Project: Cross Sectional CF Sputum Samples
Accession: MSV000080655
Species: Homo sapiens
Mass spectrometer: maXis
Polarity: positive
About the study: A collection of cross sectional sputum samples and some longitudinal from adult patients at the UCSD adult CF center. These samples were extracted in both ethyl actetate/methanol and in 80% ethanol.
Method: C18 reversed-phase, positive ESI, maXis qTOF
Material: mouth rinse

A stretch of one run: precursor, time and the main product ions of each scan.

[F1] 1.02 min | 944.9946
peaks:
- mz: 80.9088
  abundance: 73
- mz: 145.0383
  abundance: 56
- mz: 253.1202
  abundance: 55
- mz: 662.5903
  abundance: 48
- mz: 679.7242
  abundance: 51
- mz: 746.4491
  abundance: 52
- mz: 782.4529
  abundance: 50
- mz: 786.4506
  abundance: 52
- mz: 787.3651
  abundance: 47
- mz: 944.9946
  abundance: 100

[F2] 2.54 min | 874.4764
peaks:
- mz: 155.0742
  abundance: 10
- mz: 380.2143
  abundance: 15
- mz: 477.2687
  abundance: 13
- mz: 478.2794
  abundance: 13
- mz: 574.3172
  abundance: 10
- mz: 624.3552
  abundance: 10
- mz: 631.3405
  abundance: 19
- mz: 721.4006
  abundance: 11
- mz: 858.4653
  abundance: 11
- mz: 874.4744
  abundance: 100

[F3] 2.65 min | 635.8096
peaks:
- mz: 138.0227
  abundance: 13
- mz: 155.0554
  abundance: 21
- mz: 186.0515
  abundance: 12
- mz: 244.1114
  abundance: 100
- mz: 244.1640
  abundance: 18
- mz: 245.1142
  abundance: 19
- mz: 322.1348
  abundance: 12
- mz: 481.7343
  abundance: 14
- mz: 597.2968
  abundance: 14
- mz: 617.2925
  abundance: 21

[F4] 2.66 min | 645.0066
peaks:
- mz: 127.0576
  abundance: 37
- mz: 148.0494
  abundance: 16
- mz: 155.0558
  abundance: 53
- mz: 187.0509
  abundance: 16
- mz: 244.1136
  abundance: 100
- mz: 252.1137
  abundance: 26
- mz: 349.1795
  abundance: 16
- mz: 369.1657
  abundance: 18
- mz: 559.2628
  abundance: 19
- mz: 597.8060
  abundance: 17

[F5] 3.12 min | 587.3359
peaks:
- mz: 157.0715
  abundance: 29
- mz: 185.0683
  abundance: 59
- mz: 254.0979
  abundance: 100
- mz: 255.0992
  abundance: 28
- mz: 272.1077
  abundance: 84
- mz: 357.2017
  abundance: 40
- mz: 367.1845
  abundance: 45
- mz: 385.1935
  abundance: 55
- mz: 386.2023
  abundance: 24
- mz: 498.2816
  abundance: 29

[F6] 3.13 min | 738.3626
peaks:
- mz: 394.0870
  abundance: 4
- mz: 609.3244
  abundance: 5
- mz: 610.3245
  abundance: 5
- mz: 621.3183
  abundance: 8
- mz: 667.3229
  abundance: 6
- mz: 696.3180
  abundance: 4
- mz: 720.3439
  abundance: 9
- mz: 721.3491
  abundance: 5
- mz: 722.3699
  abundance: 5
- mz: 738.3627
  abundance: 100

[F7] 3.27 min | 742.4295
peaks:
- mz: 183.1251
  abundance: 36
- mz: 211.1247
  abundance: 66
- mz: 310.1970
  abundance: 100
- mz: 312.1417
  abundance: 37
- mz: 394.0736
  abundance: 31
- mz: 395.0783
  abundance: 30
- mz: 423.2902
  abundance: 33
- mz: 425.2336
  abundance: 30
- mz: 524.3003
  abundance: 57
- mz: 528.3356
  abundance: 54

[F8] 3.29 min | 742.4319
peaks:
- mz: 211.1246
  abundance: 46
- mz: 310.2014
  abundance: 80
- mz: 312.1426
  abundance: 67
- mz: 394.0691
  abundance: 36
- mz: 425.2307
  abundance: 100
- mz: 426.2288
  abundance: 39
- mz: 496.3055
  abundance: 37
- mz: 524.3007
  abundance: 82
- mz: 528.3303
  abundance: 86
- mz: 637.3840
  abundance: 34

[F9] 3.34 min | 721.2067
peaks:
- mz: 84.0040
  abundance: 6
- mz: 160.0141
  abundance: 8
- mz: 182.0032
  abundance: 14
- mz: 213.0406
  abundance: 12
- mz: 229.1342
  abundance: 13
- mz: 294.1044
  abundance: 21
- mz: 295.1076
  abundance: 7
- mz: 372.0880
  abundance: 100
- mz: 373.0916
  abundance: 31
- mz: 584.3124
  abundance: 6

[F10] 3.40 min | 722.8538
peaks:
- mz: 229.1337
  abundance: 100
- mz: 230.1377
  abundance: 15
- mz: 286.1011
  abundance: 16
- mz: 372.0828
  abundance: 24
- mz: 374.0889
  abundance: 20
- mz: 394.0711
  abundance: 20
- mz: 518.3037
  abundance: 17
- mz: 583.2998
  abundance: 29
- mz: 584.3011
  abundance: 21
- mz: 666.2755
  abundance: 16

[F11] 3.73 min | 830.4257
peaks:
- mz: 127.0196
  abundance: 5
- mz: 169.0699
  abundance: 5
- mz: 261.1473
  abundance: 6
- mz: 292.1488
  abundance: 6
- mz: 697.3983
  abundance: 6
- mz: 794.3868
  abundance: 5
- mz: 812.4025
  abundance: 11
- mz: 813.4199
  abundance: 9
- mz: 814.4015
  abundance: 6
- mz: 830.4261
  abundance: 100

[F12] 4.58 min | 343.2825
peaks:
- mz: 109.0683
  abundance: 14
- mz: 123.0154
  abundance: 8
- mz: 174.9722
  abundance: 9
- mz: 186.9664
  abundance: 9
- mz: 215.1228
  abundance: 8
- mz: 227.0798
  abundance: 11
- mz: 240.2137
  abundance: 100
- mz: 241.2179
  abundance: 9
- mz: 242.2168
  abundance: 11
- mz: 260.1136
  abundance: 11

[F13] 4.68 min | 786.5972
peaks:
- mz: 57.9449
  abundance: 16
- mz: 146.9554
  abundance: 17
- mz: 184.0499
  abundance: 100
- mz: 185.0575
  abundance: 22
- mz: 339.2787
  abundance: 19
- mz: 398.9801
  abundance: 18
- mz: 406.7930
  abundance: 16
- mz: 578.1967
  abundance: 18
- mz: 603.5301
  abundance: 25
- mz: 722.9297
  abundance: 17

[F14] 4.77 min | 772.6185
peaks:
- mz: 86.0598
  abundance: 16
- mz: 184.0506
  abundance: 100
- mz: 185.0496
  abundance: 25
- mz: 186.0571
  abundance: 14
- mz: 360.1537
  abundance: 15
- mz: 380.2408
  abundance: 16
- mz: 397.2273
  abundance: 16
- mz: 473.0087
  abundance: 15
- mz: 502.2462
  abundance: 14
- mz: 628.5355
  abundance: 14

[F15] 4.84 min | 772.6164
peaks:
- mz: 184.0503
  abundance: 100
- mz: 186.0569
  abundance: 9
- mz: 270.2596
  abundance: 9
- mz: 277.1467
  abundance: 9
- mz: 418.7561
  abundance: 9
- mz: 437.1875
  abundance: 9
- mz: 510.7552
  abundance: 11
- mz: 634.8702
  abundance: 9
- mz: 739.5129
  abundance: 10
- mz: 761.4482
  abundance: 11

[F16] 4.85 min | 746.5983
peaks:
- mz: 93.0327
  abundance: 8
- mz: 130.0220
  abundance: 9
- mz: 184.0497
  abundance: 100
- mz: 340.2847
  abundance: 9
- mz: 363.0528
  abundance: 9
- mz: 437.1961
  abundance: 11
- mz: 438.1835
  abundance: 8
- mz: 547.0363
  abundance: 8
- mz: 550.8789
  abundance: 9
- mz: 605.5418
  abundance: 14

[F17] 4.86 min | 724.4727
peaks:
- mz: 84.0058
  abundance: 5
- mz: 93.0347
  abundance: 6
- mz: 161.1341
  abundance: 6
- mz: 184.0501
  abundance: 7
- mz: 310.2594
  abundance: 11
- mz: 311.2673
  abundance: 5
- mz: 437.1868
  abundance: 100
- mz: 438.1886
  abundance: 29
- mz: 439.1917
  abundance: 9
- mz: 441.1901
  abundance: 6

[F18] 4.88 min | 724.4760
peaks:
- mz: 184.0521
  abundance: 12
- mz: 227.1639
  abundance: 7
- mz: 310.2589
  abundance: 17
- mz: 310.2967
  abundance: 7
- mz: 311.2694
  abundance: 10
- mz: 416.1933
  abundance: 6
- mz: 437.1864
  abundance: 100
- mz: 438.1873
  abundance: 29
- mz: 439.1982
  abundance: 9
- mz: 441.1930
  abundance: 7

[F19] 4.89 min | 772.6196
peaks:
- mz: 48.9836
  abundance: 12
- mz: 184.0504
  abundance: 100
- mz: 185.0445
  abundance: 14
- mz: 194.0104
  abundance: 13
- mz: 194.9753
  abundance: 12
- mz: 226.0978
  abundance: 15
- mz: 336.1824
  abundance: 13
- mz: 354.2845
  abundance: 14
- mz: 419.2377
  abundance: 12
- mz: 723.5022
  abundance: 12

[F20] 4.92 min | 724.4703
peaks:
- mz: 155.0464
  abundance: 11
- mz: 184.0513
  abundance: 15
- mz: 337.2639
  abundance: 7
- mz: 339.2747
  abundance: 6
- mz: 372.8034
  abundance: 5
- mz: 413.8241
  abundance: 6
- mz: 437.1852
  abundance: 100
- mz: 438.1907
  abundance: 31
- mz: 515.3122
  abundance: 6
- mz: 584.5143
  abundance: 6

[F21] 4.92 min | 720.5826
peaks:
- mz: 124.9773
  abundance: 19
- mz: 164.9013
  abundance: 16
- mz: 184.0523
  abundance: 20
- mz: 186.0515
  abundance: 17
- mz: 212.2400
  abundance: 16
- mz: 418.8092
  abundance: 16
- mz: 429.0912
  abundance: 18
- mz: 435.8589
  abundance: 16
- mz: 437.1855
  abundance: 100
- mz: 438.1830
  abundance: 34

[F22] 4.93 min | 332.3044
peaks:
- mz: 88.0378
  abundance: 24
- mz: 91.0201
  abundance: 13
- mz: 93.9731
  abundance: 13
- mz: 120.9860
  abundance: 13
- mz: 149.0328
  abundance: 44
- mz: 227.1068
  abundance: 13
- mz: 270.2635
  abundance: 100
- mz: 271.2675
  abundance: 23
- mz: 317.1125
  abundance: 13
- mz: 332.3026
  abundance: 53

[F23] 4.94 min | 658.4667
peaks:
- mz: 195.0529
  abundance: 11
- mz: 242.2725
  abundance: 11
- mz: 244.0365
  abundance: 12
- mz: 244.2450
  abundance: 100
- mz: 245.0718
  abundance: 9
- mz: 245.2565
  abundance: 19
- mz: 295.1294
  abundance: 12
- mz: 299.8477
  abundance: 11
- mz: 337.1198
  abundance: 10
- mz: 437.1865
  abundance: 27

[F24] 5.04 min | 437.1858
peaks:
- mz: 93.0346
  abundance: 5
- mz: 119.0545
  abundance: 5
- mz: 186.9201
  abundance: 5
- mz: 201.0712
  abundance: 5
- mz: 229.0643
  abundance: 5
- mz: 233.9162
  abundance: 5
- mz: 261.0930
  abundance: 5
- mz: 303.1070
  abundance: 29
- mz: 304.1046
  abundance: 8
- mz: 437.1859
  abundance: 100

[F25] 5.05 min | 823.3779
peaks:
- mz: 119.0580
  abundance: 5
- mz: 184.0488
  abundance: 28
- mz: 184.0731
  abundance: 9
- mz: 347.1136
  abundance: 5
- mz: 393.1323
  abundance: 5
- mz: 409.1628
  abundance: 10
- mz: 436.7260
  abundance: 6
- mz: 437.1859
  abundance: 100
- mz: 438.1863
  abundance: 25
- mz: 439.1890
  abundance: 12

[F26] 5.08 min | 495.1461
peaks:
- mz: 84.0384
  abundance: 12
- mz: 148.9045
  abundance: 12
- mz: 294.8256
  abundance: 12
- mz: 303.1091
  abundance: 11
- mz: 306.2780
  abundance: 12
- mz: 311.2443
  abundance: 15
- mz: 370.4156
  abundance: 12
- mz: 437.1861
  abundance: 100
- mz: 437.3173
  abundance: 14
- mz: 438.1898
  abundance: 11

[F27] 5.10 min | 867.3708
peaks:
- mz: 437.1846
  abundance: 6
- mz: 453.1596
  abundance: 100
- mz: 454.1621
  abundance: 33
- mz: 455.1616
  abundance: 11
- mz: 456.1652
  abundance: 3

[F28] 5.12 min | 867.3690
peaks:
- mz: 437.1885
  abundance: 8
- mz: 438.1882
  abundance: 3
- mz: 453.1609
  abundance: 100
- mz: 453.2444
  abundance: 3
- mz: 454.1634
  abundance: 34
- mz: 455.1606
  abundance: 17

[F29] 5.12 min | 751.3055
peaks:
- mz: 184.0517
  abundance: 16
- mz: 337.0934
  abundance: 11
- mz: 338.0944
  abundance: 3
- mz: 363.2777
  abundance: 4
- mz: 437.1865
  abundance: 100
- mz: 438.1899
  abundance: 33
- mz: 439.1933
  abundance: 7

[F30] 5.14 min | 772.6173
peaks:
- mz: 152.0607
  abundance: 5
- mz: 184.0497
  abundance: 100
- mz: 185.0534
  abundance: 14
- mz: 194.9779
  abundance: 5
- mz: 269.2016
  abundance: 4
- mz: 331.1782
  abundance: 4
- mz: 366.1617
  abundance: 4
- mz: 437.1840
  abundance: 16
- mz: 540.1396
  abundance: 5
- mz: 772.6111
  abundance: 8

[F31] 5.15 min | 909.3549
peaks:
- mz: 283.0003
  abundance: 12
- mz: 311.2453
  abundance: 10
- mz: 372.4501
  abundance: 6
- mz: 415.2040
  abundance: 7
- mz: 437.1855
  abundance: 100
- mz: 438.1913
  abundance: 34
- mz: 438.2669
  abundance: 7
- mz: 439.2026
  abundance: 7
- mz: 495.1509
  abundance: 11
- mz: 497.1440
  abundance: 8

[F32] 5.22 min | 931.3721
peaks:
- mz: 176.0416
  abundance: 13
- mz: 211.0279
  abundance: 13
- mz: 214.8954
  abundance: 15
- mz: 313.9519
  abundance: 14
- mz: 343.9322
  abundance: 13
- mz: 399.8581
  abundance: 13
- mz: 437.1937
  abundance: 32
- mz: 516.3005
  abundance: 14
- mz: 517.1699
  abundance: 100
- mz: 518.1746
  abundance: 24

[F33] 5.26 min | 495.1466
peaks:
- mz: 84.0422
  abundance: 12
- mz: 104.0740
  abundance: 13
- mz: 124.9776
  abundance: 12
- mz: 184.0497
  abundance: 49
- mz: 185.0509
  abundance: 18
- mz: 186.0541
  abundance: 12
- mz: 303.1017
  abundance: 14
- mz: 324.2826
  abundance: 11
- mz: 437.1883
  abundance: 100
- mz: 438.1885
  abundance: 35

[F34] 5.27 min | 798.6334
peaks:
- mz: 44.9512
  abundance: 8
- mz: 184.0498
  abundance: 100
- mz: 185.0536
  abundance: 20
- mz: 194.9799
  abundance: 8
- mz: 219.1521
  abundance: 9
- mz: 381.1183
  abundance: 8
- mz: 437.1828
  abundance: 16
- mz: 438.1894
  abundance: 15
- mz: 796.6240
  abundance: 9
- mz: 798.6255
  abundance: 8

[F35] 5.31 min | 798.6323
peaks:
- mz: 47.0453
  abundance: 5
- mz: 86.0615
  abundance: 6
- mz: 184.0501
  abundance: 100
- mz: 185.0555
  abundance: 11
- mz: 240.2683
  abundance: 5
- mz: 320.0007
  abundance: 5
- mz: 437.1858
  abundance: 13
- mz: 486.1815
  abundance: 5
- mz: 796.5643
  abundance: 5
- mz: 796.6145
  abundance: 10

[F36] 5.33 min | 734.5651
peaks:
- mz: 184.0498
  abundance: 100
- mz: 185.0572
  abundance: 7
- mz: 195.7645
  abundance: 8
- mz: 218.0518
  abundance: 7
- mz: 316.3061
  abundance: 12
- mz: 319.1114
  abundance: 7
- mz: 324.2327
  abundance: 8
- mz: 437.1852
  abundance: 37
- mz: 438.1921
  abundance: 14
- mz: 446.2796
  abundance: 7

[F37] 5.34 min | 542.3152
peaks:
- mz: 86.0575
  abundance: 13
- mz: 135.0543
  abundance: 34
- mz: 146.9514
  abundance: 26
- mz: 184.0096
  abundance: 14
- mz: 184.0498
  abundance: 100
- mz: 337.2605
  abundance: 22
- mz: 437.1816
  abundance: 18
- mz: 438.1736
  abundance: 15
- mz: 473.1641
  abundance: 14
- mz: 494.9528
  abundance: 14

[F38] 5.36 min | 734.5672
peaks:
- mz: 98.0709
  abundance: 9
- mz: 119.0564
  abundance: 11
- mz: 184.0505
  abundance: 100
- mz: 300.0818
  abundance: 8
- mz: 316.3074
  abundance: 18
- mz: 317.3114
  abundance: 11
- mz: 318.3151
  abundance: 11
- mz: 437.1830
  abundance: 56
- mz: 470.8660
  abundance: 8
- mz: 717.0407
  abundance: 9

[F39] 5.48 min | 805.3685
peaks:
- mz: 115.0117
  abundance: 5
- mz: 184.0535
  abundance: 11
- mz: 361.2531
  abundance: 7
- mz: 437.1861
  abundance: 100
- mz: 438.1872
  abundance: 26
- mz: 439.2003
  abundance: 7
- mz: 625.5135
  abundance: 7
- mz: 748.5568
  abundance: 5
- mz: 749.5025
  abundance: 6
- mz: 750.4963
  abundance: 6

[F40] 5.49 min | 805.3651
peaks:
- mz: 93.0327
  abundance: 4
- mz: 135.0510
  abundance: 5
- mz: 146.9552
  abundance: 8
- mz: 184.0518
  abundance: 11
- mz: 219.1469
  abundance: 7
- mz: 437.1862
  abundance: 100
- mz: 438.1878
  abundance: 20
- mz: 439.1969
  abundance: 9
- mz: 625.5106
  abundance: 7
- mz: 803.5569
  abundance: 5

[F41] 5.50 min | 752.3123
peaks:
- mz: 184.0537
  abundance: 7
- mz: 185.0555
  abundance: 11
- mz: 337.0918
  abundance: 24
- mz: 337.2664
  abundance: 9
- mz: 361.2632
  abundance: 8
- mz: 363.2764
  abundance: 12
- mz: 437.1848
  abundance: 100
- mz: 438.1920
  abundance: 36
- mz: 439.1985
  abundance: 8
- mz: 613.5482
  abundance: 9

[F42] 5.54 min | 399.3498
peaks:
- mz: 128.0366
  abundance: 9
- mz: 213.0370
  abundance: 10
- mz: 246.1093
  abundance: 8
- mz: 259.0661
  abundance: 9
- mz: 281.2258
  abundance: 18
- mz: 296.2793
  abundance: 100
- mz: 297.2792
  abundance: 22
- mz: 298.2875
  abundance: 9
- mz: 379.3143
  abundance: 8
- mz: 386.1828
  abundance: 9

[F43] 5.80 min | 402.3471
peaks:
- mz: 142.9813
  abundance: 7
- mz: 144.0269
  abundance: 7
- mz: 176.0389
  abundance: 9
- mz: 226.9359
  abundance: 7
- mz: 242.2724
  abundance: 9
- mz: 283.2477
  abundance: 100
- mz: 284.2536
  abundance: 20
- mz: 357.2238
  abundance: 7
- mz: 359.2369
  abundance: 9
- mz: 402.3465
  abundance: 10

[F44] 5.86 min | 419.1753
peaks:
- mz: 133.0781
  abundance: 8
- mz: 148.0470
  abundance: 8
- mz: 154.9851
  abundance: 8
- mz: 176.0405
  abundance: 7
- mz: 192.0381
  abundance: 8
- mz: 201.0067
  abundance: 7
- mz: 285.1001
  abundance: 11
- mz: 333.1495
  abundance: 7
- mz: 417.2931
  abundance: 8
- mz: 419.1743
  abundance: 100

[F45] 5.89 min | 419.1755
peaks:
- mz: 103.9788
  abundance: 9
- mz: 108.0098
  abundance: 8
- mz: 157.0738
  abundance: 7
- mz: 162.0693
  abundance: 7
- mz: 241.0643
  abundance: 7
- mz: 243.1028
  abundance: 7
- mz: 270.0964
  abundance: 7
- mz: 285.0937
  abundance: 8
- mz: 322.1230
  abundance: 8
- mz: 419.1752
  abundance: 100

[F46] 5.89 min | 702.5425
peaks:
- mz: 184.0479
  abundance: 24
- mz: 247.2243
  abundance: 15
- mz: 265.2449
  abundance: 14
- mz: 279.2593
  abundance: 22
- mz: 339.2784
  abundance: 100
- mz: 340.2796
  abundance: 41
- mz: 364.2480
  abundance: 26
- mz: 561.5134
  abundance: 15
- mz: 563.5354
  abundance: 22
- mz: 605.4168
  abundance: 17

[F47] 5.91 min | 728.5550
peaks:
- mz: 184.0529
  abundance: 15
- mz: 307.2796
  abundance: 17
- mz: 337.2616
  abundance: 100
- mz: 338.2621
  abundance: 20
- mz: 339.2765
  abundance: 71
- mz: 341.2938
  abundance: 12
- mz: 392.2811
  abundance: 26
- mz: 393.2887
  abundance: 13
- mz: 589.5468
  abundance: 25
- mz: 590.5485
  abundance: 16

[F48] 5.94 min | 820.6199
peaks:
- mz: 111.0879
  abundance: 5
- mz: 142.9790
  abundance: 5
- mz: 145.0693
  abundance: 5
- mz: 184.0509
  abundance: 100
- mz: 185.0527
  abundance: 13
- mz: 207.9718
  abundance: 5
- mz: 759.5167
  abundance: 13
- mz: 762.5607
  abundance: 8
- mz: 818.5897
  abundance: 9
- mz: 820.6189
  abundance: 18

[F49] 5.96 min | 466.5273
peaks:
- mz: 119.0516
  abundance: 15
- mz: 163.0249
  abundance: 15
- mz: 191.0694
  abundance: 16
- mz: 235.1157
  abundance: 11
- mz: 254.7961
  abundance: 19
- mz: 352.2741
  abundance: 12
- mz: 357.2354
  abundance: 12
- mz: 393.1486
  abundance: 20
- mz: 448.3482
  abundance: 11
- mz: 466.5264
  abundance: 100

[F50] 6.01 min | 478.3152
peaks:
- mz: 111.0438
  abundance: 9
- mz: 126.9865
  abundance: 12
- mz: 146.9914
  abundance: 9
- mz: 149.0282
  abundance: 8
- mz: 201.0515
  abundance: 7
- mz: 203.0468
  abundance: 8
- mz: 251.0335
  abundance: 8
- mz: 359.2331
  abundance: 9
- mz: 434.2443
  abundance: 15
- mz: 478.3129
  abundance: 100

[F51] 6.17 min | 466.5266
peaks:
- mz: 110.0736
  abundance: 12
- mz: 117.0595
  abundance: 12
- mz: 133.0597
  abundance: 14
- mz: 140.0364
  abundance: 13
- mz: 187.0125
  abundance: 12
- mz: 223.0325
  abundance: 18
- mz: 258.9966
  abundance: 12
- mz: 271.1621
  abundance: 14
- mz: 442.3107
  abundance: 11
- mz: 466.5280
  abundance: 100

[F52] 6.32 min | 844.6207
peaks:
- mz: 151.1230
  abundance: 6
- mz: 184.0504
  abundance: 100
- mz: 185.0489
  abundance: 11
- mz: 301.1985
  abundance: 8
- mz: 398.2496
  abundance: 6
- mz: 639.5643
  abundance: 6
- mz: 655.5469
  abundance: 8
- mz: 784.5553
  abundance: 7
- mz: 785.5409
  abundance: 16
- mz: 786.5468
  abundance: 6

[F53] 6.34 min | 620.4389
peaks:
- mz: 165.1030
  abundance: 23
- mz: 168.0180
  abundance: 22
- mz: 248.9056
  abundance: 25
- mz: 264.2567
  abundance: 20
- mz: 269.1984
  abundance: 23
- mz: 288.2269
  abundance: 23
- mz: 290.1472
  abundance: 25
- mz: 339.1744
  abundance: 22
- mz: 405.2348
  abundance: 19
- mz: 620.4424
  abundance: 100

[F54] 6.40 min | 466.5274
peaks:
- mz: 178.1663
  abundance: 3
- mz: 242.2637
  abundance: 7
- mz: 271.3030
  abundance: 4
- mz: 292.2640
  abundance: 3
- mz: 361.0252
  abundance: 3
- mz: 406.3238
  abundance: 3
- mz: 421.7268
  abundance: 4
- mz: 452.0343
  abundance: 3
- mz: 464.4993
  abundance: 3
- mz: 466.5282
  abundance: 100

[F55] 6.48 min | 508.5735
peaks:
- mz: 95.0130
  abundance: 8
- mz: 129.0352
  abundance: 8
- mz: 244.0332
  abundance: 8
- mz: 298.3072
  abundance: 9
- mz: 310.3164
  abundance: 8
- mz: 338.1606
  abundance: 8
- mz: 377.0795
  abundance: 8
- mz: 485.9490
  abundance: 9
- mz: 506.5734
  abundance: 8
- mz: 508.5738
  abundance: 100

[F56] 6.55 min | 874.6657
peaks:
- mz: 86.0579
  abundance: 11
- mz: 139.8273
  abundance: 8
- mz: 180.0983
  abundance: 7
- mz: 184.0505
  abundance: 100
- mz: 185.0548
  abundance: 13
- mz: 808.5665
  abundance: 15
- mz: 808.6041
  abundance: 8
- mz: 809.5917
  abundance: 9
- mz: 872.6856
  abundance: 7
- mz: 874.6627
  abundance: 9

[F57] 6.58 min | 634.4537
peaks:
- mz: 101.0234
  abundance: 18
- mz: 124.0100
  abundance: 20
- mz: 266.1218
  abundance: 18
- mz: 269.0161
  abundance: 19
- mz: 326.2838
  abundance: 16
- mz: 335.2321
  abundance: 15
- mz: 339.2846
  abundance: 16
- mz: 384.9576
  abundance: 17
- mz: 437.1675
  abundance: 15
- mz: 634.4489
  abundance: 100

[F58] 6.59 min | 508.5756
peaks:
- mz: 123.0884
  abundance: 6
- mz: 133.0529
  abundance: 4
- mz: 180.9908
  abundance: 6
- mz: 238.1808
  abundance: 5
- mz: 270.2975
  abundance: 5
- mz: 271.2904
  abundance: 5
- mz: 299.2941
  abundance: 5
- mz: 329.3613
  abundance: 5
- mz: 338.2966
  abundance: 6
- mz: 508.5753
  abundance: 100

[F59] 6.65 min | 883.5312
peaks:
- mz: 184.0512
  abundance: 13
- mz: 354.4008
  abundance: 5
- mz: 551.1070
  abundance: 3
- mz: 553.2516
  abundance: 100
- mz: 554.2538
  abundance: 57
- mz: 555.2625
  abundance: 7
- mz: 556.2592
  abundance: 6
- mz: 603.5248
  abundance: 11
- mz: 605.5472
  abundance: 4
- mz: 627.5262
  abundance: 7

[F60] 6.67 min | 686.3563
peaks:
- mz: 283.0937
  abundance: 19
- mz: 313.1007
  abundance: 37
- mz: 369.1707
  abundance: 81
- mz: 370.1777
  abundance: 28
- mz: 557.2071
  abundance: 24
- mz: 613.2675
  abundance: 99
- mz: 614.2603
  abundance: 18
- mz: 615.2756
  abundance: 28
- mz: 669.3303
  abundance: 100
- mz: 670.3354
  abundance: 62

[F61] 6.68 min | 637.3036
peaks:
- mz: 112.0857
  abundance: 10
- mz: 147.0872
  abundance: 11
- mz: 337.0106
  abundance: 24
- mz: 393.0765
  abundance: 36
- mz: 469.1110
  abundance: 12
- mz: 525.1744
  abundance: 29
- mz: 581.2396
  abundance: 100
- mz: 582.2408
  abundance: 28
- mz: 583.2427
  abundance: 11
- mz: 637.3023
  abundance: 27

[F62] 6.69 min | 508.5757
peaks:
- mz: 142.0225
  abundance: 4
- mz: 166.9503
  abundance: 4
- mz: 256.2430
  abundance: 4
- mz: 270.2975
  abundance: 4
- mz: 283.1631
  abundance: 4
- mz: 293.1657
  abundance: 4
- mz: 323.1240
  abundance: 4
- mz: 441.2836
  abundance: 4
- mz: 481.0801
  abundance: 5
- mz: 508.5765
  abundance: 100

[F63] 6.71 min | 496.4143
peaks:
- mz: 72.8785
  abundance: 6
- mz: 133.0562
  abundance: 19
- mz: 177.0837
  abundance: 9
- mz: 195.0987
  abundance: 7
- mz: 243.2651
  abundance: 6
- mz: 276.8722
  abundance: 7
- mz: 279.7477
  abundance: 6
- mz: 490.7689
  abundance: 7
- mz: 493.2250
  abundance: 6
- mz: 494.5607
  abundance: 100

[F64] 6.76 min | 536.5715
peaks:
- mz: 188.1180
  abundance: 8
- mz: 281.2779
  abundance: 18
- mz: 282.2643
  abundance: 36
- mz: 283.2704
  abundance: 19
- mz: 284.3197
  abundance: 8
- mz: 285.2959
  abundance: 8
- mz: 295.3615
  abundance: 9
- mz: 299.2933
  abundance: 31
- mz: 336.3206
  abundance: 8
- mz: 536.5770
  abundance: 100

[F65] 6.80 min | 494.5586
peaks:
- mz: 171.9867
  abundance: 4
- mz: 206.1093
  abundance: 4
- mz: 242.2627
  abundance: 4
- mz: 251.0286
  abundance: 12
- mz: 253.8415
  abundance: 4
- mz: 270.2986
  abundance: 5
- mz: 307.0957
  abundance: 6
- mz: 363.1608
  abundance: 8
- mz: 419.2114
  abundance: 4
- mz: 494.5576
  abundance: 100

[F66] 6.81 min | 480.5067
peaks:
- mz: 82.0306
  abundance: 12
- mz: 88.0394
  abundance: 11
- mz: 100.0382
  abundance: 11
- mz: 175.0510
  abundance: 9
- mz: 228.2108
  abundance: 14
- mz: 256.2414
  abundance: 18
- mz: 256.2768
  abundance: 10
- mz: 270.2625
  abundance: 9
- mz: 270.3018
  abundance: 10
- mz: 480.5057
  abundance: 100

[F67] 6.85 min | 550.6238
peaks:
- mz: 85.0243
  abundance: 10
- mz: 107.0181
  abundance: 11
- mz: 168.0492
  abundance: 10
- mz: 194.0023
  abundance: 11
- mz: 236.1418
  abundance: 10
- mz: 266.2582
  abundance: 14
- mz: 299.0501
  abundance: 13
- mz: 306.1499
  abundance: 10
- mz: 376.3706
  abundance: 12
- mz: 550.6216
  abundance: 100

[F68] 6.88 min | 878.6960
peaks:
- mz: 86.0590
  abundance: 12
- mz: 184.0509
  abundance: 100
- mz: 305.9645
  abundance: 17
- mz: 307.0667
  abundance: 13
- mz: 603.5330
  abundance: 21
- mz: 749.4962
  abundance: 12
- mz: 808.5735
  abundance: 16
- mz: 810.5907
  abundance: 11
- mz: 811.6101
  abundance: 13
- mz: 876.6738
  abundance: 23

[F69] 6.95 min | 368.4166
peaks:
- mz: 119.0517
  abundance: 14
- mz: 147.0881
  abundance: 12
- mz: 162.0213
  abundance: 14
- mz: 226.1045
  abundance: 13
- mz: 313.1216
  abundance: 15
- mz: 326.3197
  abundance: 14
- mz: 347.0811
  abundance: 12
- mz: 366.1774
  abundance: 16
- mz: 366.2497
  abundance: 12
- mz: 368.4125
  abundance: 100

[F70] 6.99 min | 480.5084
peaks:
- mz: 89.0220
  abundance: 7
- mz: 111.0460
  abundance: 4
- mz: 116.0785
  abundance: 4
- mz: 130.0947
  abundance: 4
- mz: 228.2146
  abundance: 5
- mz: 256.2468
  abundance: 16
- mz: 257.2517
  abundance: 4
- mz: 370.3241
  abundance: 4
- mz: 471.8936
  abundance: 4
- mz: 480.5096
  abundance: 100

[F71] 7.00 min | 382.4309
peaks:
- mz: 86.0598
  abundance: 10
- mz: 97.0300
  abundance: 7
- mz: 142.9505
  abundance: 6
- mz: 173.0656
  abundance: 7
- mz: 186.1996
  abundance: 8
- mz: 187.2141
  abundance: 11
- mz: 209.0342
  abundance: 7
- mz: 242.2635
  abundance: 7
- mz: 338.1904
  abundance: 9
- mz: 382.4310
  abundance: 100

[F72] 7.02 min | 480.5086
peaks:
- mz: 135.0905
  abundance: 4
- mz: 227.8808
  abundance: 5
- mz: 228.2149
  abundance: 11
- mz: 256.2470
  abundance: 15
- mz: 258.3215
  abundance: 4
- mz: 284.2791
  abundance: 4
- mz: 425.1679
  abundance: 4
- mz: 457.8102
  abundance: 4
- mz: 478.5244
  abundance: 4
- mz: 480.5075
  abundance: 100

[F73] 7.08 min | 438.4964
peaks:
- mz: 85.0591
  abundance: 5
- mz: 173.8984
  abundance: 5
- mz: 214.2311
  abundance: 4
- mz: 242.2666
  abundance: 5
- mz: 253.8578
  abundance: 5
- mz: 284.2816
  abundance: 6
- mz: 285.2915
  abundance: 4
- mz: 374.9215
  abundance: 5
- mz: 407.2225
  abundance: 5
- mz: 438.4942
  abundance: 100

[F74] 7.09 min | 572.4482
peaks:
- mz: 81.0305
  abundance: 7
- mz: 88.0387
  abundance: 14
- mz: 103.1067
  abundance: 7
- mz: 120.0562
  abundance: 7
- mz: 233.7919
  abundance: 9
- mz: 270.2634
  abundance: 100
- mz: 270.3171
  abundance: 7
- mz: 271.1888
  abundance: 7
- mz: 271.2657
  abundance: 34
- mz: 572.4481
  abundance: 51

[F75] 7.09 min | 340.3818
peaks:
- mz: 74.0805
  abundance: 16
- mz: 86.0211
  abundance: 11
- mz: 149.1231
  abundance: 13
- mz: 160.0105
  abundance: 13
- mz: 163.0479
  abundance: 12
- mz: 221.0833
  abundance: 13
- mz: 256.1563
  abundance: 14
- mz: 296.1401
  abundance: 22
- mz: 338.3251
  abundance: 13
- mz: 340.3817
  abundance: 100

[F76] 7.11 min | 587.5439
peaks:
- mz: 89.0069
  abundance: 14
- mz: 106.8719
  abundance: 13
- mz: 107.0158
  abundance: 17
- mz: 119.0537
  abundance: 15
- mz: 153.0627
  abundance: 14
- mz: 227.1787
  abundance: 22
- mz: 233.1568
  abundance: 12
- mz: 299.1629
  abundance: 13
- mz: 399.2382
  abundance: 16
- mz: 587.5408
  abundance: 100

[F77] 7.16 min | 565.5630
peaks:
- mz: 129.0219
  abundance: 14
- mz: 281.2749
  abundance: 18
- mz: 282.2645
  abundance: 100
- mz: 284.2649
  abundance: 16
- mz: 299.2970
  abundance: 44
- mz: 309.3112
  abundance: 23
- mz: 310.2981
  abundance: 67
- mz: 311.3003
  abundance: 35
- mz: 327.3230
  abundance: 24
- mz: 563.3632
  abundance: 15

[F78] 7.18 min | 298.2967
peaks:
- mz: 88.0374
  abundance: 12
- mz: 95.0500
  abundance: 11
- mz: 102.0634
  abundance: 11
- mz: 112.0815
  abundance: 15
- mz: 121.0452
  abundance: 12
- mz: 172.1435
  abundance: 15
- mz: 254.0289
  abundance: 13
- mz: 280.2848
  abundance: 11
- mz: 281.2855
  abundance: 11
- mz: 298.2950
  abundance: 100

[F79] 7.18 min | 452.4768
peaks:
- mz: 134.9888
  abundance: 6
- mz: 184.0906
  abundance: 6
- mz: 200.1799
  abundance: 15
- mz: 201.1843
  abundance: 6
- mz: 228.2112
  abundance: 9
- mz: 233.0660
  abundance: 6
- mz: 354.3482
  abundance: 7
- mz: 437.6995
  abundance: 6
- mz: 450.2362
  abundance: 6
- mz: 452.4756
  abundance: 100

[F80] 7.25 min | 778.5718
peaks:
- mz: 184.0505
  abundance: 100
- mz: 185.0527
  abundance: 52
- mz: 186.0558
  abundance: 20
- mz: 361.2624
  abundance: 22
- mz: 390.2991
  abundance: 13
- mz: 551.3186
  abundance: 17
- mz: 599.4993
  abundance: 29
- mz: 639.5622
  abundance: 15
- mz: 723.4940
  abundance: 20
- mz: 776.5466
  abundance: 22

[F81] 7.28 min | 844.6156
peaks:
- mz: 121.0693
  abundance: 15
- mz: 178.1012
  abundance: 38
- mz: 184.0489
  abundance: 100
- mz: 222.1325
  abundance: 25
- mz: 226.9322
  abundance: 23
- mz: 663.5654
  abundance: 16
- mz: 785.5453
  abundance: 23
- mz: 787.5592
  abundance: 35
- mz: 788.6223
  abundance: 19
- mz: 844.6234
  abundance: 42

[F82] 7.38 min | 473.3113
peaks:
- mz: 173.0108
  abundance: 8
- mz: 229.0800
  abundance: 8
- mz: 249.0499
  abundance: 57
- mz: 250.0553
  abundance: 9
- mz: 305.1161
  abundance: 79
- mz: 306.1191
  abundance: 17
- mz: 361.1817
  abundance: 100
- mz: 362.1841
  abundance: 30
- mz: 417.2454
  abundance: 12
- mz: 418.2500
  abundance: 13

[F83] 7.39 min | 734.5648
peaks:
- mz: 86.0559
  abundance: 7
- mz: 111.0625
  abundance: 7
- mz: 184.0509
  abundance: 100
- mz: 185.0512
  abundance: 18
- mz: 341.3007
  abundance: 7
- mz: 615.5010
  abundance: 7
- mz: 615.5637
  abundance: 7
- mz: 666.5009
  abundance: 15
- mz: 731.5488
  abundance: 7
- mz: 734.5690
  abundance: 11

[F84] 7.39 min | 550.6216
peaks:
- mz: 107.0156
  abundance: 7
- mz: 163.0872
  abundance: 14
- mz: 200.0181
  abundance: 8
- mz: 229.2237
  abundance: 7
- mz: 267.2574
  abundance: 7
- mz: 285.2707
  abundance: 7
- mz: 340.3685
  abundance: 9
- mz: 512.6926
  abundance: 7
- mz: 534.5399
  abundance: 7
- mz: 550.6216
  abundance: 100

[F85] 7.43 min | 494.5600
peaks:
- mz: 242.2693
  abundance: 7
- mz: 268.2896
  abundance: 3
- mz: 343.3138
  abundance: 3
- mz: 362.1822
  abundance: 3
- mz: 363.2694
  abundance: 3
- mz: 368.6545
  abundance: 4
- mz: 418.2444
  abundance: 2
- mz: 492.5459
  abundance: 4
- mz: 492.7887
  abundance: 2
- mz: 494.5603
  abundance: 100

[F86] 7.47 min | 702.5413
peaks:
- mz: 117.0854
  abundance: 12
- mz: 176.1076
  abundance: 13
- mz: 184.0511
  abundance: 21
- mz: 230.1189
  abundance: 12
- mz: 279.2499
  abundance: 29
- mz: 337.2573
  abundance: 12
- mz: 339.2773
  abundance: 100
- mz: 364.2494
  abundance: 20
- mz: 390.2606
  abundance: 14
- mz: 699.4455
  abundance: 13

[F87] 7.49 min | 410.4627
peaks:
- mz: 133.0392
  abundance: 9
- mz: 186.1959
  abundance: 6
- mz: 187.2033
  abundance: 6
- mz: 191.0448
  abundance: 7
- mz: 242.2632
  abundance: 14
- mz: 277.0544
  abundance: 7
- mz: 284.2817
  abundance: 6
- mz: 293.1488
  abundance: 9
- mz: 371.0208
  abundance: 6
- mz: 410.4633
  abundance: 100

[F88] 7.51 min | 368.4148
peaks:
- mz: 91.0240
  abundance: 10
- mz: 184.8595
  abundance: 8
- mz: 189.0906
  abundance: 8
- mz: 257.1917
  abundance: 8
- mz: 286.1893
  abundance: 8
- mz: 315.1301
  abundance: 10
- mz: 324.3548
  abundance: 14
- mz: 343.1370
  abundance: 8
- mz: 352.3467
  abundance: 26
- mz: 368.4140
  abundance: 100

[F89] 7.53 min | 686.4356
peaks:
- mz: 239.0385
  abundance: 14
- mz: 326.8906
  abundance: 7
- mz: 355.0633
  abundance: 11
- mz: 359.0213
  abundance: 12
- mz: 430.0837
  abundance: 8
- mz: 498.2752
  abundance: 8
- mz: 554.3371
  abundance: 7
- mz: 575.5754
  abundance: 7
- mz: 684.0948
  abundance: 7
- mz: 686.4374
  abundance: 100

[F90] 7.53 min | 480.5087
peaks:
- mz: 88.0395
  abundance: 7
- mz: 219.0981
  abundance: 6
- mz: 228.2154
  abundance: 10
- mz: 257.2476
  abundance: 7
- mz: 257.2769
  abundance: 6
- mz: 270.3001
  abundance: 7
- mz: 312.3127
  abundance: 7
- mz: 378.6566
  abundance: 6
- mz: 461.3024
  abundance: 6
- mz: 480.5090
  abundance: 100

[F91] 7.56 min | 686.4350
peaks:
- mz: 169.0248
  abundance: 11
- mz: 171.1094
  abundance: 9
- mz: 177.0325
  abundance: 14
- mz: 239.0347
  abundance: 12
- mz: 339.1381
  abundance: 9
- mz: 355.0643
  abundance: 12
- mz: 356.0623
  abundance: 10
- mz: 359.0203
  abundance: 10
- mz: 497.2719
  abundance: 11
- mz: 686.4337
  abundance: 100

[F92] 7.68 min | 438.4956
peaks:
- mz: 166.9887
  abundance: 11
- mz: 175.0117
  abundance: 11
- mz: 185.8671
  abundance: 13
- mz: 242.2695
  abundance: 13
- mz: 243.2721
  abundance: 12
- mz: 261.0894
  abundance: 11
- mz: 287.0940
  abundance: 10
- mz: 342.7573
  abundance: 11
- mz: 417.8332
  abundance: 14
- mz: 438.4957
  abundance: 100

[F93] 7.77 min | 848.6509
peaks:
- mz: 146.9568
  abundance: 8
- mz: 184.0497
  abundance: 100
- mz: 185.0516
  abundance: 8
- mz: 464.3497
  abundance: 7
- mz: 787.5426
  abundance: 9
- mz: 789.5784
  abundance: 7
- mz: 789.6219
  abundance: 8
- mz: 807.9854
  abundance: 10
- mz: 846.6404
  abundance: 14
- mz: 848.6389
  abundance: 7

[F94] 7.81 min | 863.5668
peaks:
- mz: 184.0474
  abundance: 31
- mz: 263.2396
  abundance: 16
- mz: 390.2919
  abundance: 17
- mz: 424.0490
  abundance: 17
- mz: 447.2752
  abundance: 16
- mz: 602.5247
  abundance: 21
- mz: 603.5275
  abundance: 100
- mz: 604.5300
  abundance: 43
- mz: 605.5437
  abundance: 30
- mz: 810.5817
  abundance: 27
